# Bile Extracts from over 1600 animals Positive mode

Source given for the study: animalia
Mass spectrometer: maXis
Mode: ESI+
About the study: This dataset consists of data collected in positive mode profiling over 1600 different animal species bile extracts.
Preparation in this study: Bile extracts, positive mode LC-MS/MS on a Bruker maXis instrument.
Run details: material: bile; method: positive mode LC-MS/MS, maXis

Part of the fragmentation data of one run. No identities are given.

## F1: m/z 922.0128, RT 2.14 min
mz,intensity
765.184,4
789.952,5
810.287,4
922.010,100

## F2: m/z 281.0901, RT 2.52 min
mz,intensity
95.082,4
96.068,3
108.046,62
109.051,10
122.074,14
124.088,66
125.048,3
125.078,8
125.093,10
126.096,10
147.094,4
148.075,4
156.013,48
157.012,9
158.008,13
176.061,4
176.107,59
177.087,6
177.113,14
186.034,9
190.123,3
204.044,100
205.045,16
206.021,5
206.046,9
213.115,28
214.115,5
279.093,6

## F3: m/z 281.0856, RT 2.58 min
mz,intensity
95.050,4
95.064,7
96.040,3
107.049,3
108.046,72
109.050,3
110.063,3
119.084,3
120.082,3
122.075,4
123.078,5
124.088,86
125.072,7
125.093,7
126.099,6
147.095,3
156.012,48
156.999,4
158.010,8
176.107,18
177.113,8
186.036,20
204.044,100
205.047,14
206.042,16
213.113,37
214.117,6
279.095,12

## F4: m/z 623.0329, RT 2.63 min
mz,intensity
125.995,4
269.940,3
287.943,4
289.947,8
290.927,5
329.958,4
331.951,14
351.963,8
352.941,4
353.955,5
373.963,4
393.973,21
395.963,4
413.978,10
415.973,14
416.968,5
455.987,19
457.980,9
475.992,23
477.989,38
478.986,6
539.890,6
540.005,95
541.008,12
558.016,35
559.022,4
623.033,100

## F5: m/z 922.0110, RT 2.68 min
mz,intensity
301.072,73
302.076,13
385.084,5
788.204,4
791.006,5
922.016,100

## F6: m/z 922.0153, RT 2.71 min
mz,intensity
301.066,36
436.082,5
548.951,5
695.774,6
789.980,9
922.016,100

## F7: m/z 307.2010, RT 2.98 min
mz,intensity
101.060,51
118.074,6
120.068,12
120.082,18
121.104,6
130.074,8
131.035,6
140.107,81
145.143,6
146.063,27
147.027,8
157.134,22
158.117,7
160.068,6
166.093,10
170.015,6
172.134,25
186.047,7
190.079,16
190.124,100
191.117,12
207.066,7
207.110,8
209.005,6
224.921,6
252.064,11
275.149,9
307.198,51

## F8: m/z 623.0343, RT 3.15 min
mz,intensity
125.993,5
245.942,4
269.938,5
287.949,4
289.944,9
292.925,4
311.949,5
329.960,4
331.952,11
349.967,4
351.955,10
353.958,6
373.964,4
393.970,25
395.969,5
413.979,16
415.971,14
416.966,4
455.988,21
457.987,6
475.993,23
477.988,45
478.978,4
494.013,4
540.006,100
541.008,14
558.015,34
623.032,97

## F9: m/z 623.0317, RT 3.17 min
mz,intensity
125.993,4
204.976,5
269.941,5
287.948,4
289.947,8
291.942,4
329.956,4
331.955,16
351.961,14
352.945,4
353.955,8
371.969,3
373.964,5
391.978,4
393.968,24
395.966,6
413.977,16
415.972,14
455.985,23
457.980,7
475.992,27
477.988,46
478.984,5
540.007,100
541.009,12
558.016,32
559.025,4
623.033,85

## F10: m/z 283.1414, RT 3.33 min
mz,intensity
107.089,6
110.074,3
121.057,3
126.096,3
143.084,4
168.066,3
169.101,3
173.130,3
175.108,4
182.984,3
209.068,3
218.135,4
233.060,3
237.071,4
257.175,3
281.129,4
283.139,100

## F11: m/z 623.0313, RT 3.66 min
mz,intensity
204.976,5
269.938,4
274.933,4
287.948,5
289.945,9
290.928,6
291.941,5
311.951,4
329.960,5
331.953,16
351.961,10
353.952,6
371.970,4
373.969,5
393.969,27
411.987,4
413.977,13
415.970,14
455.987,19
457.984,8
475.991,26
477.992,39
478.981,5
540.004,100
541.006,13
558.019,31
559.021,5
623.032,84

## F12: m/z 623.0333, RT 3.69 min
mz,intensity
125.993,4
204.977,4
247.933,4
269.935,5
287.944,5
289.943,7
290.923,5
291.939,5
309.951,5
329.959,6
331.955,14
333.948,5
351.959,11
353.955,5
373.963,5
393.967,26
413.981,15
415.969,14
455.989,23
457.981,8
475.993,21
477.990,44
478.989,5
540.005,100
541.012,15
558.021,35
559.016,7
623.032,99

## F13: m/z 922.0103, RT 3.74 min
mz,intensity
285.180,6
301.129,5
369.243,5
370.285,5
459.234,4
476.294,5
493.147,4
518.332,5
535.221,5
548.121,5
591.245,6
593.242,7
607.220,5
789.989,6
922.014,100

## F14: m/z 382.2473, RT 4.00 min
mz,intensity
120.080,2
176.108,100
177.110,11
190.123,10
247.183,4
365.212,2
382.250,16

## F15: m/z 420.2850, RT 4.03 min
mz,intensity
105.074,10
107.087,10
120.084,100
143.073,12
143.087,24
146.062,46
147.118,15
155.084,8
159.115,9
160.118,10
171.123,11
175.101,11
185.102,8
191.080,43
195.124,9
202.125,37
203.120,12
206.102,9
221.134,10
230.121,17
231.159,10
259.140,41
261.195,65
262.168,11
287.212,12
305.151,13
310.213,11
420.284,72

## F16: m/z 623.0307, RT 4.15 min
mz,intensity
269.934,4
287.946,4
289.942,7
290.929,4
311.947,3
329.958,4
331.954,12
333.949,4
349.965,4
351.960,9
353.956,5
373.964,4
391.976,3
393.971,21
395.966,5
413.977,14
415.972,14
455.986,19
457.981,7
475.994,26
477.989,37
478.982,5
540.006,97
541.010,11
558.016,33
559.021,5
623.032,100

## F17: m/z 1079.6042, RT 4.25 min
mz,intensity
379.298,4
397.309,15
398.313,6
415.319,45
416.323,14
417.329,3
433.329,100
434.333,31
435.336,5
451.340,63
452.343,20
453.349,4
469.351,5
473.322,9
474.323,2
477.265,3
495.277,8
496.280,2
497.289,2
513.287,20
514.291,6
515.289,2
531.297,9
532.300,3
919.688,3

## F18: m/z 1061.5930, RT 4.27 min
mz,intensity
271.205,12
289.217,4
379.299,11
380.301,3
397.309,43
398.312,12
399.321,9
403.322,3
411.324,4
415.319,100
416.323,30
417.333,16
418.336,4
433.330,85
434.333,26
435.338,6
451.340,52
452.345,14
459.255,6
477.266,21
478.269,6
479.281,4
495.277,46
496.278,14
497.289,11
513.287,21
514.292,7
531.297,9

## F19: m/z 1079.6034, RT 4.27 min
mz,intensity
271.205,10
379.296,7
397.309,26
398.311,8
399.324,11
411.324,17
412.327,6
415.320,59
416.324,20
417.334,22
418.338,6
429.334,13
433.329,100
434.333,33
435.338,7
447.342,9
451.340,27
452.345,9
473.321,11
477.265,14
491.282,7
495.276,28
496.279,10
497.289,9
509.290,11
513.287,24
514.292,8
523.310,8

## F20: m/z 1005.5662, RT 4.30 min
mz,intensity
271.206,17
359.293,40
360.296,12
379.297,10
397.309,28
398.312,8
399.325,40
400.327,10
415.319,38
416.323,12
417.335,58
418.337,16
421.238,39
422.242,11
433.329,27
435.344,11
439.249,100
440.254,28
451.339,9
453.354,11
459.254,9
477.267,28
478.271,8
479.280,9
495.276,30
496.279,10
497.290,24
513.288,11

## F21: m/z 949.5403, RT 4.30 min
mz,intensity
313.146,3
327.162,2
341.283,10
342.287,2
359.294,59
360.296,15
421.240,45
422.243,12
423.239,4
439.250,100
440.253,27
441.250,8
771.611,2
789.624,3

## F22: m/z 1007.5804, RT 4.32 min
mz,intensity
143.109,3
253.193,3
271.205,3
341.285,4
359.293,22
360.298,5
381.313,11
382.315,4
399.325,62
400.328,19
415.318,6
417.335,100
418.337,29
419.340,6
421.239,19
422.243,5
435.347,13
436.347,4
439.250,42
440.253,11
441.249,3
453.358,16
454.357,4
479.282,10
480.288,3
497.292,45
498.295,12
499.292,4

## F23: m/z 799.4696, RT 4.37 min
mz,intensity
381.314,6
399.324,37
400.328,12
417.335,100
418.339,31
419.342,5
435.345,10
436.350,3
453.355,11
454.360,3
479.282,5
497.291,27
498.295,9
499.294,3
515.302,3

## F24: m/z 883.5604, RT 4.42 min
mz,intensity
143.108,4
215.143,7
253.194,4
271.207,4
279.213,7
280.213,2
297.222,16
298.225,5
315.229,15
316.233,4
333.241,29
334.246,7
381.312,12
382.320,3
399.325,64
400.327,17
401.330,3
417.335,100
418.338,28
419.339,6
435.349,4
453.356,5
461.270,2
479.284,6
497.290,14
498.295,4

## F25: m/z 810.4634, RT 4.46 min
mz,intensity
381.316,5
399.323,34
400.328,10
417.335,100
418.338,34
419.337,5
435.345,10
436.351,3
453.357,13
454.356,4
457.327,11
458.327,3
470.383,4
475.338,89
476.341,25
477.342,4
479.287,5
491.284,2
497.292,30
498.297,7
499.305,4
515.303,3
550.337,3
555.292,18
556.300,6
557.304,2

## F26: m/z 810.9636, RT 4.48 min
mz,intensity
381.317,6
399.323,35
400.328,10
415.317,3
417.335,100
418.337,31
419.340,5
435.346,8
436.350,3
453.355,11
454.361,4
457.328,12
458.333,4
470.381,4
475.337,95
476.342,29
477.342,6
479.283,6
495.277,3
497.290,25
498.295,11
499.285,4
500.294,2
515.302,3
550.334,2
555.294,21
556.300,6
557.296,3

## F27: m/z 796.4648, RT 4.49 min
mz,intensity
271.207,2
381.315,7
399.325,38
400.328,10
417.335,100
418.338,25
419.344,3
435.348,7
453.356,4
479.282,9
480.287,2
491.282,3
497.292,47
498.296,12
499.293,3
515.303,2

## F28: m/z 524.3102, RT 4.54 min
mz,intensity
131.085,14
135.121,13
145.104,15
147.120,15
149.131,12
157.103,11
161.129,11
173.135,15
231.175,14
253.195,18
255.213,16
271.206,25
341.161,12
353.174,12
381.315,41
382.314,18
393.311,30
399.320,100
400.321,25
411.326,15
417.332,83
418.344,16
461.275,36
473.268,18
479.283,44
480.283,22
491.282,12
497.288,20

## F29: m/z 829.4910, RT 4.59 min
mz,intensity
145.102,6
251.180,6
253.195,5
271.208,6
297.185,92
298.187,18
299.197,4
301.183,6
317.211,5
351.170,3
363.307,8
381.313,43
382.321,9
399.324,61
400.325,19
417.335,100
418.343,27
419.340,4
461.268,7
475.335,10
476.330,4
479.198,3
479.279,14
480.287,5
497.289,34
498.299,16
499.293,7
513.387,4

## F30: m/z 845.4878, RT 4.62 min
mz,intensity
123.121,2
185.098,14
267.174,4
271.201,2
297.180,2
313.179,100
314.182,25
315.191,6
363.306,2
381.316,9
382.313,2
395.331,4
399.323,22
400.324,6
413.340,8
414.346,2
417.336,26
418.337,7
453.332,2
471.347,3
475.294,4
479.277,3
493.302,6
497.295,9
498.296,2

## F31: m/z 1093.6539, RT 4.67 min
mz,intensity
123.117,3
139.112,4
273.221,4
377.319,3
383.330,8
384.332,3
395.330,21
396.334,7
413.340,78
414.342,24
415.345,4
417.335,4
429.335,5
431.350,26
432.352,9
449.361,8
467.373,3
475.287,19
476.291,6
493.297,100
494.300,32
495.297,8
497.291,3
509.293,7
511.307,10
512.309,4
897.718,3
977.679,4

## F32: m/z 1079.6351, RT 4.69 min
mz,intensity
273.221,7
381.313,7
383.330,11
395.329,20
397.311,12
399.326,28
400.329,9
413.340,100
414.345,32
415.321,16
417.335,53
418.339,17
429.335,7
431.350,36
432.355,10
435.344,9
449.363,14
453.357,7
467.373,14
475.288,12
477.267,20
479.277,10
493.299,57
494.300,19
495.286,9
497.291,31
498.296,8
511.307,8

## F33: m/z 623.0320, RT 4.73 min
mz,intensity
287.950,4
289.943,7
290.928,4
291.940,4
311.945,3
329.959,3
331.952,11
333.950,4
351.958,8
352.946,4
353.956,4
373.962,4
393.969,20
395.969,4
413.978,14
415.973,15
455.987,19
457.983,7
475.993,22
477.989,39
478.982,6
540.006,100
541.010,11
558.019,33
559.020,4
603.287,7
623.033,98

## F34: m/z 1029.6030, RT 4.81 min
mz,intensity
231.177,2
271.203,3
363.301,2
379.191,4
381.314,16
382.318,3
383.325,2
399.325,31
400.329,10
413.342,4
417.335,29
418.336,7
419.350,2
435.346,17
436.347,5
461.271,45
462.273,11
463.273,5
479.282,100
480.286,30
481.285,10
495.272,2
497.290,60
498.296,17
499.294,6
511.311,3
515.300,9
516.304,3

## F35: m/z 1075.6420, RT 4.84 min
mz,intensity
255.212,12
271.204,5
273.221,16
391.334,5
397.350,4
399.324,14
409.346,22
410.350,8
413.342,6
417.334,47
418.339,15
425.338,4
427.356,56
428.360,17
445.365,15
446.371,6
479.282,25
480.285,5
481.296,10
489.305,18
490.304,5
497.290,25
498.294,8
507.313,100
508.317,34
509.312,10
515.303,8
525.302,6

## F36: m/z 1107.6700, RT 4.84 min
mz,intensity
271.206,5
273.220,6
395.329,15
396.332,6
397.341,5
409.346,21
410.354,6
413.340,41
414.343,16
427.355,62
428.360,20
429.333,6
431.353,20
432.359,6
445.365,17
446.371,8
463.374,5
475.285,5
489.308,13
493.302,20
494.301,6
507.314,100
508.315,32
509.315,11
511.309,28
512.313,11
525.319,8
543.341,4

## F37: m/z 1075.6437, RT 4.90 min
mz,intensity
255.211,10
273.220,14
397.345,4
399.325,11
401.338,5
409.345,19
410.349,7
417.335,36
418.335,10
427.357,55
428.361,22
445.364,18
446.369,7
461.269,4
463.377,4
479.282,18
480.286,5
481.293,7
489.302,16
490.307,4
497.293,26
498.294,6
507.312,100
508.316,35
509.318,10
515.304,6
525.326,6
543.339,4

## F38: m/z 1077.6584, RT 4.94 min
mz,intensity
271.205,11
273.220,10
285.258,5
383.329,17
399.324,12
401.339,17
402.343,5
409.344,23
410.347,8
419.352,8
427.354,77
428.358,26
429.360,4
437.361,10
445.365,23
446.369,8
461.272,8
463.286,8
479.282,43
480.285,13
481.294,19
482.299,6
489.304,17
490.307,6
507.312,100
508.316,34
509.312,9
525.323,6

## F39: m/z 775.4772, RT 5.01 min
mz,intensity
223.063,2
383.329,7
384.332,2
401.340,40
402.343,12
403.347,2
419.349,3
463.287,29
464.292,9
465.290,3
479.282,3
481.296,100
482.301,32
483.298,10

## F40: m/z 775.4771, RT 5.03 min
mz,intensity
383.329,7
384.333,2
401.340,32
402.343,8
463.286,31
464.290,11
465.286,3
479.282,3
481.297,100
482.300,31
483.298,10
484.298,2

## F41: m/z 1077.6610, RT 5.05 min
mz,intensity
383.332,10
384.333,5
397.347,4
401.341,21
402.339,8
409.346,24
410.349,7
425.341,4
427.356,69
428.358,22
441.334,4
445.370,21
446.365,7
459.345,11
463.285,24
464.290,8
481.297,100
482.300,32
482.421,9
483.299,11
489.296,11
507.314,84
508.315,26
509.314,7
525.323,6
539.299,8
561.279,7
562.375,5

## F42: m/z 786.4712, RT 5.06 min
mz,intensity
271.207,3
365.322,3
383.331,21
384.336,6
399.325,5
401.340,34
402.347,14
403.339,3
417.334,6
419.352,3
441.334,15
442.339,5
454.388,5
457.332,4
459.196,2
459.344,100
460.276,3
460.347,29
461.350,7
463.288,24
464.289,10
481.297,100
482.301,28
483.300,9
497.290,3
539.299,28
540.299,10
541.302,3

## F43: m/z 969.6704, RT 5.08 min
mz,intensity
143.108,4
271.205,5
273.225,3
359.290,3
363.305,4
379.300,4
381.315,29
382.319,10
383.326,7
397.310,8
399.231,4
399.325,100
400.328,28
401.338,19
402.343,3
415.319,12
416.323,5
417.335,83
418.338,21
419.345,4
433.327,2
435.341,9
453.350,6
463.286,15
464.285,4
481.296,44
482.301,13
483.296,4

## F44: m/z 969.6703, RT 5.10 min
mz,intensity
253.191,6
255.211,5
271.209,5
299.234,6
379.296,10
381.313,33
382.323,13
383.332,13
384.329,5
397.311,20
398.315,7
399.324,100
400.327,22
401.338,22
413.303,5
415.317,43
416.327,16
417.333,82
418.340,24
419.345,5
433.326,25
434.333,11
435.339,11
453.356,7
463.288,20
481.300,52
482.299,18
483.302,6

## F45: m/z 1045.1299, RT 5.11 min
mz,intensity
383.329,16
384.337,5
399.330,3
401.341,22
402.344,7
413.344,4
417.334,9
419.350,4
437.364,5
441.337,5
454.386,7
459.346,19
460.346,6
463.285,11
464.295,4
481.297,100
482.302,34
483.299,8
493.300,9
494.308,4
534.349,9
539.301,34
540.305,10
541.310,3
935.679,4
953.683,3
975.660,9
976.647,6

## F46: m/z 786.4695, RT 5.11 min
mz,intensity
249.114,4
267.125,2
365.322,2
383.331,18
384.331,5
399.327,5
401.338,37
402.345,11
417.332,5
441.331,18
442.340,7
454.388,7
455.388,3
459.344,100
460.278,3
460.348,35
461.352,6
463.284,26
464.289,11
465.289,3
481.297,98
482.213,2
482.301,32
483.299,10
539.302,30
540.305,7
541.311,3

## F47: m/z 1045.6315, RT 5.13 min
mz,intensity
383.330,13
384.333,4
399.325,4
401.339,24
402.346,7
417.336,9
419.349,3
437.359,3
454.388,8
459.344,19
460.350,6
463.285,9
464.292,3
479.285,3
481.298,100
482.301,29
483.298,9
493.298,10
494.308,3
497.289,4
499.307,3
534.346,15
539.300,22
540.301,9
935.674,3
953.680,3
975.665,9
976.655,6

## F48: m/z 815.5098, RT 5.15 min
mz,intensity
145.103,4
297.184,9
298.187,3
299.200,100
300.205,18
301.207,3
365.321,2
383.328,4
401.338,6
402.347,2
463.286,14
464.290,4
481.297,24
482.300,7
483.293,2

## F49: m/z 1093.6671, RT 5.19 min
mz,intensity
305.232,3
383.331,7
401.285,4
401.339,25
402.344,8
463.285,13
464.291,5
481.297,100
482.236,4
482.300,35
483.240,2
483.302,10
497.387,9
498.404,4
499.311,3
577.348,8
578.367,4

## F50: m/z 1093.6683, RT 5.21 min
mz,intensity
383.328,6
401.341,29
402.348,11
419.349,2
463.287,14
464.286,5
481.298,100
482.304,32
483.303,9
484.313,2
497.396,12
498.380,4
498.414,4
499.300,2
507.308,3
573.335,2
574.370,3
577.357,7
578.363,4
579.354,2

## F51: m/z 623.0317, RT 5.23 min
mz,intensity
245.939,3
269.939,5
274.932,4
287.951,5
289.943,6
290.929,4
311.948,4
329.957,4
331.953,10
333.946,4
351.959,8
352.947,3
353.956,4
373.963,3
393.970,22
395.966,4
413.978,15
415.974,12
455.989,20
457.987,6
475.995,21
477.989,38
478.988,5
540.007,100
541.011,11
558.017,29
623.032,87
